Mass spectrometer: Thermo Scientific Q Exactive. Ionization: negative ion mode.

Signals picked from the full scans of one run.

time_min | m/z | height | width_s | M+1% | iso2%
14.20 | 413.170 | 6.0e5 | 15 | - | -
14.20 | 926.965 | 3.8e5 | 9 | - | -
14.20 | 735.004 | 3.8e5 | 4 | - | -
14.20 | 844.963 | 3.1e5 | 11 | - | -
14.20 | 658.975 | 2.9e5 | 9 | - | -
14.20 | 594.989 | 2.7e5 | 4 | - | -
14.20 | 635.962 | 2.5e5 | 7 | - | -
14.20 | 799.967 | 2.3e5 | 5 | - | -
14.20 | 780.500 | 1.9e5 | 11 | - | -
14.22 | 510.024 | 6.7e5 | 13 | - | -
14.22 | 614.986 | 6.7e5 | 9 | - | -
14.22 | 300.001 | 5.8e5 | 8 | - | -
14.22 | 705.984 | 5.6e5 | 4 | - | -
14.22 | 533.990 | 5.3e5 | 9 | - | -
14.22 | 746.985 | 5.2e5 | 12 | - | -
14.22 | 750.979 | 5.1e5 | 6 | - | -
14.22 | 709.979 | 4.7e5 | 10 | - | -
14.22 | 779.999 | 4.4e5 | 7 | - | -
14.22 | 778.990 | 4.1e5 | 14 | - | -
14.22 | 828.988 | 3.9e5 | 11 | - | -
14.22 | 601.008 | 3.6e5 | 4 | - | -
14.22 | 201.020 | 3.3e5 | 8 | - | -
14.22 | 977.019 | 2.9e5 | 7 | - | -
14.22 | 787.988 | 2.9e5 | 3 | - | -
14.22 | 776.007 | 2.9e5 | 7 | - | -
14.22 | 553.987 | 2.8e5 | 5 | - | -
14.22 | 592.027 | 2.8e5 | 17 | - | -
14.22 | 586.974 | 2.6e5 | 15 | - | -
14.22 | 200.972 | 2.3e5 | 15 | - | -
14.22 | 117.928 | 2.2e5 | 7 | - | -
14.22 | 471.007 | 1.7e5 | 19 | - | -
14.22 | 740.976 | 1.4e5 | 6 | - | -
14.22 | 534.491 | 1.4e5 | 5 | - | -
14.22 | 794.965 | 1.3e5 | 7 | - | -
14.22 | 805.028 | 1.2e5 | 13 | - | -
14.23 | 209.004 | 7.1e5 | 65 | - | -
14.23 | 198.975 | 6.2e5 | 35 | - | -
14.23 | 468.703 | 5.5e5 | 10 | - | -
14.23 | 353.149 | 4.7e5 | 14 | - | -
14.23 | 694.007 | 2.8e5 | 10 | - | -
